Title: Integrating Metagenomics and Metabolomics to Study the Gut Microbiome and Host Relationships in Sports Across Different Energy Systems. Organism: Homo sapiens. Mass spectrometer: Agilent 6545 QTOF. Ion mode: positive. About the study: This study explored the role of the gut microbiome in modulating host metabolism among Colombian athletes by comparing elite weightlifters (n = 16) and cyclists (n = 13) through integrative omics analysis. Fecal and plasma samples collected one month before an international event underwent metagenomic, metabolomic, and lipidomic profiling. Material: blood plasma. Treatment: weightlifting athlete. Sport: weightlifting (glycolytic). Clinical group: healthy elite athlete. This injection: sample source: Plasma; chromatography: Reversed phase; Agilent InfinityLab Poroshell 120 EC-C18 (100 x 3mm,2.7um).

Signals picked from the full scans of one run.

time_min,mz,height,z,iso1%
17.74,733.613,1.7e3,-,-
17.74,798.687,1.7e3,-,-
17.74,413.267,1.7e3,-,-
17.76,147.066,6.3e3,-,-
17.76,223.064,4.4e3,-,-
17.76,391.285,3.6e3,-,-
17.76,716.522,1.4e3,-,-
17.77,225.043,2.2e3,-,-
17.77,848.652,2.2e3,-,-
17.77,823.601,2.1e3,-,-
17.77,343.017,2.1e3,-,-
17.77,627.536,2.1e3,-,-
17.77,558.095,1.7e3,-,-
17.77,722.587,1.6e3,-,-
17.77,876.684,1.5e3,-,-
17.79,765.560,4.0e3,-,-
17.79,418.036,2.1e3,-,-
17.79,793.056,2.1e3,-,-
17.79,874.555,1.9e3,-,-
17.79,121.072,1.9e3,-,-
17.79,149.069,1.7e3,-,-
17.80,659.482,7.7e3,2,93
17.80,706.584,2.2e3,-,-
17.80,828.610,1.7e3,-,-
17.82,822.634,7.8e3,1,57
17.82,754.540,7.7e3,-,-
17.82,823.542,4.2e3,-,-
17.82,591.461,3.0e3,-,-
17.82,826.556,2.8e3,-,-
17.82,835.665,2.7e3,-,-
17.82,748.534,2.4e3,-,-
17.84,312.327,6.4e3,-,-
17.84,773.624,5.3e3,-,-
17.84,245.227,3.3e3,-,-
17.84,720.590,2.7e3,-,-
17.84,81.070,2.4e3,-,-
17.84,792.661,2.4e3,-,-
17.84,736.573,2.1e3,-,-
17.84,161.133,2.1e3,-,-
17.84,840.640,2.1e3,-,-
17.84,779.570,2.0e3,-,-
17.85,263.238,8.3e3,-,-
17.85,317.269,7.0e3,-,-
17.85,299.259,6.8e3,1,34
17.85,614.537,4.3e3,-,-
17.85,773.650,2.6e3,-,-
17.85,800.598,2.5e3,-,-
17.85,825.616,2.4e3,-,-
17.85,133.101,2.0e3,-,-
17.85,147.117,1.9e3,-,-
17.87,800.540,5.0e3,1,53
17.87,740.557,3.0e3,1,63
17.87,791.622,2.7e3,-,-
17.87,816.643,2.6e3,-,-
17.87,753.571,2.2e3,-,-
17.87,748.608,2.2e3,-,-
17.87,801.681,2.1e3,-,-
17.87,928.482,1.8e3,-,-
17.87,846.537,1.5e3,-,-
17.89,84.946,7.0e3,-,-
17.89,702.215,6.2e3,-,-
17.89,798.566,5.5e3,1,62
17.89,703.215,4.9e3,-,-
17.89,704.212,3.9e3,-,-
17.89,707.543,3.5e3,-,-
17.89,86.941,3.0e3,-,-
17.89,748.574,2.7e3,-,-
17.89,119.086,2.5e3,-,-
17.89,720.552,2.2e3,-,-
17.89,585.375,1.9e3,-,-
17.89,738.550,1.8e3,-,-
17.90,87.937,6.6e3,-,-
17.90,59.050,3.9e3,-,-
17.90,177.112,2.5e3,-,-
17.90,91.940,2.3e3,-,-
17.90,90.933,2.2e3,-,-
17.90,952.483,2.0e3,-,-
17.92,653.429,5.8e3,1,42
17.92,102.955,4.8e3,-,-
17.92,184.088,3.0e3,-,-
17.92,756.657,2.8e3,-,-
17.92,889.526,2.7e3,-,-
17.92,774.633,2.7e3,-,-
17.92,801.040,2.5e3,2,104
17.92,108.943,2.0e3,-,-
17.92,485.358,1.8e3,-,-
17.92,279.094,1.8e3,-,-
17.92,85.951,1.8e3,-,-
17.92,984.423,1.3e3,-,-
17.94,706.540,6.9e3,-,-
17.94,887.508,4.9e3,-,-
17.94,252.859,4.5e3,-,-
17.94,799.031,3.5e3,-,-
17.94,151.871,3.3e3,-,-
17.94,890.517,2.8e3,1,65
17.94,803.539,2.6e3,-,-
17.94,799.636,2.6e3,-,-
17.94,326.788,2.4e3,-,-
17.94,215.889,2.2e3,-,-
17.94,825.548,2.2e3,-,-
